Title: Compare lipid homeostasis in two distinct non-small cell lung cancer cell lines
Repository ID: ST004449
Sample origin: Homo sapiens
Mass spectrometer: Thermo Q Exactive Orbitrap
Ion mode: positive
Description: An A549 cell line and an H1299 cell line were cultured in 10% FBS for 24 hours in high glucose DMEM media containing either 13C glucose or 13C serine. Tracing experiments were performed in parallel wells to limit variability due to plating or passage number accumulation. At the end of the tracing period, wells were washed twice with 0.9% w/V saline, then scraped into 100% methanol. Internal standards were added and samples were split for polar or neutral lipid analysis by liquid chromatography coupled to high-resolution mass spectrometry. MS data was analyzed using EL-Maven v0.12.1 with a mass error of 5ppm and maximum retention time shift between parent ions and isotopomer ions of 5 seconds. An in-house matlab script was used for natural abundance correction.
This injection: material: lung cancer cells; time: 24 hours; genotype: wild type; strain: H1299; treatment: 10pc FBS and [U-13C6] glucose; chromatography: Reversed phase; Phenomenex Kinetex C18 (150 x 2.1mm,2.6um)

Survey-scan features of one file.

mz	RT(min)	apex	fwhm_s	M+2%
819.6311	13.55	1.9e6	4	-
700.5273	13.55	1.8e6	7	-
669.3339	13.55	9.0e5	4	-
1468.9254	13.55	8.6e5	5	39
583.5079	13.55	7.8e5	6	-
757.5478	13.55	6.9e5	3	-
1448.0491	13.55	6.6e5	3	37
570.5725	13.55	5.5e5	6	-
593.5604	13.55	4.9e5	4	-
550.2167	13.55	4.6e5	5	-
703.5372	13.55	4.0e5	8	-
552.5617	13.56	1.1e6	4	-
1265.8464	13.56	8.9e5	5	-
1507.1889	13.56	5.5e5	4	-
1518.2282	13.56	4.4e5	4	-
1505.1816	13.56	4.2e5	4	-
1514.2132	13.56	3.6e5	4	-
1494.1400	13.56	3.3e5	4	-
1521.2380	13.56	3.0e5	4	-
605.5495	13.56	2.8e5	5	-
860.6163	13.56	2.0e6	5	-
706.5738	13.56	1.1e6	5	-
974.7500	13.56	8.3e5	12	-
824.6073	13.56	7.9e5	10	-
1583.2221	13.56	6.2e5	5	-
1573.1884	13.56	6.0e5	4	-
1495.1449	13.56	5.7e5	2	108
1487.1143	13.56	5.5e5	3	-
828.6204	13.56	5.4e5	3	-
1570.1801	13.56	5.1e5	5	-
1576.1973	13.56	4.8e5	2	-
1509.1966	13.56	4.7e5	2	-
1512.2058	13.56	3.7e5	3	-
822.6006	13.57	2.2e6	10	-
709.5833	13.57	6.3e5	6	-
1484.1042	13.57	5.5e5	3	-
790.5929	13.58	1.9e6	7	-
1506.1873	13.58	5.3e5	3	-
1585.2279	13.58	4.0e5	4	-
825.6100	13.60	1.5e6	11	-
